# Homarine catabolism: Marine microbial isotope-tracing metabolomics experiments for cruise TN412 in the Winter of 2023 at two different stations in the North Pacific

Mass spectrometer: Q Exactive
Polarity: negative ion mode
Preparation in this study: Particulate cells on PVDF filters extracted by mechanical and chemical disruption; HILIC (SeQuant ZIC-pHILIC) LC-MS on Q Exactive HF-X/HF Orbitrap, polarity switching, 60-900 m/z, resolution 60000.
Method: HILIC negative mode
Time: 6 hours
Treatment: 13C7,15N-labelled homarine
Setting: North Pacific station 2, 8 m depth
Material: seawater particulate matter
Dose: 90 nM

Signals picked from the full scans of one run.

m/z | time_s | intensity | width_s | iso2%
237.124 | 1013 | 5.2e4 | 68 | -
164.065 | 1013 | 4.3e4 | 35 | -
84.044 | 1014 | 4.7e4 | 22 | -
135.038 | 1014 | 4.5e4 | 8 | -
211.074 | 1014 | 4.5e4 | 15 | -
243.100 | 1014 | 4.4e4 | 22 | -
255.100 | 1014 | 4.3e4 | 7 | -
167.057 | 1014 | 4.1e4 | 19 | -
174.974 | 1016 | 4.4e4 | 18 | -
265.910 | 1019 | 4.7e4 | 45 | -
147.056 | 1022 | 5.1e4 | 32 | -
137.054 | 1022 | 4.8e4 | 22 | -
155.036 | 1022 | 4.7e4 | 69 | -
322.919 | 1022 | 4.6e4 | 14 | -
199.062 | 1024 | 6.5e4 | 15 | -
61.017 | 1025 | 3.5e5 | 6 | -
61.005 | 1025 | 5.2e4 | 13 | -
203.929 | 1025 | 4.8e4 | 29 | -
133.051 | 1026 | 3.1e5 | 33 | -
194.906 | 1026 | 1.0e5 | 53 | -
210.078 | 1026 | 7.7e4 | 25 | -
117.020 | 1026 | 7.7e4 | 5 | -
183.067 | 1027 | 7.0e4 | 10 | -
188.057 | 1029 | 8.5e4 | 11 | -
147.030 | 1029 | 7.7e4 | 12 | -
76.003 | 1029 | 6.6e4 | 39 | -
180.077 | 1029 | 6.3e4 | 6 | -
200.057 | 1029 | 6.1e4 | 89 | -
126.030 | 1029 | 5.7e4 | 37 | -
176.082 | 1029 | 5.7e4 | 29 | -
141.066 | 1029 | 5.3e4 | 8 | -
119.035 | 1029 | 4.3e4 | 48 | -
91.031 | 1029 | 4.2e4 | 10 | -
123.038 | 1029 | 4.1e4 | 9 | -
245.914 | 1030 | 4.9e4 | 17 | -
198.956 | 1031 | 7.2e4 | 34 | -
112.998 | 1031 | 4.7e4 | 20 | -
61.001 | 1032 | 3.6e5 | 45 | -
123.030 | 1032 | 4.2e4 | 36 | -
121.051 | 1033 | 4.4e5 | 48 | -
133.040 | 1033 | 1.7e5 | 21 | -
173.083 | 1033 | 1.4e5 | 7 | -
255.100 | 1033 | 6.1e4 | 9 | -
165.041 | 1033 | 4.7e4 | 46 | -
243.100 | 1033 | 4.6e4 | 29 | -
82.040 | 1033 | 4.1e5 | 52 | -
66.009 | 1033 | 4.0e5 | 17 | -
110.035 | 1033 | 3.6e5 | 22 | -
95.024 | 1033 | 3.5e5 | 39 | -
65.997 | 1033 | 3.1e5 | 12 | -
107.043 | 1033 | 3.0e5 | 46 | -
108.019 | 1033 | 3.0e5 | 7 | -
152.046 | 1033 | 1.5e5 | 12 | -
134.071 | 1033 | 1.4e5 | 19 | -
135.055 | 1033 | 1.2e5 | 19 | -
117.020 | 1033 | 1.0e5 | 5 | -
104.024 | 1033 | 1.0e5 | 12 | -
140.046 | 1033 | 1.0e5 | 25 | -
165.077 | 1033 | 1.0e5 | 32 | -
160.062 | 1033 | 9.3e4 | 7 | -
161.083 | 1033 | 9.0e4 | 19 | -
135.030 | 1033 | 8.4e4 | 12 | -
107.037 | 1033 | 7.1e4 | 14 | -
97.003 | 1033 | 6.2e4 | 10 | -
69.008 | 1034 | 1.8e5 | 15 | -
117.928 | 1034 | 1.3e5 | 54 | -
94.004 | 1034 | 7.7e4 | 15 | -
73.016 | 1034 | 4.8e4 | 36 | -
148.062 | 1034 | 4.5e4 | 87 | -
173.977 | 1034 | 4.1e4 | 11 | -
120.056 | 1035 | 4.1e5 | 20 | -
134.894 | 1035 | 7.4e4 | 55 | -
215.010 | 1035 | 5.3e4 | 62 | -
211.074 | 1035 | 5.1e4 | 21 | -
93.020 | 1035 | 5.0e4 | 7 | -
85.040 | 1035 | 4.4e4 | 28 | -
119.048 | 1035 | 4.3e4 | 27 | -
114.933 | 1037 | 7.5e4 | 19 | -
172.051 | 1037 | 5.6e4 | 20 | -
98.966 | 1039 | 5.7e4 | 34 | -
211.912 | 1039 | 4.8e4 | 7 | -
212.236 | 1039 | 4.2e4 | 7 | -
95.060 | 1040 | 6.1e4 | 17 | -
149.054 | 1041 | 5.5e4 | 24 | -
121.059 | 1041 | 4.9e4 | 34 | -
171.138 | 1041 | 4.4e4 | 124 | -
177.041 | 1041 | 4.3e4 | 19 | -
346.878 | 1041 | 4.2e4 | 12 | -
76.990 | 1042 | 2.2e5 | 286 | -
61.027 | 1042 | 7.3e4 | 22 | -
193.073 | 1042 | 6.0e4 | 63 | -
100.003 | 1042 | 4.6e4 | 45 | -
157.011 | 1042 | 4.5e4 | 11 | -
219.088 | 1042 | 4.1e4 | 8 | -
212.132 | 1043 | 4.5e4 | 93 | -
151.039 | 1043 | 4.4e4 | 18 | -
166.957 | 1043 | 4.3e4 | 11 | -
72.992 | 1045 | 4.7e4 | 43 | -
314.882 | 1046 | 4.5e4 | 6 | -
165.019 | 1047 | 1.3e5 | 10 | -
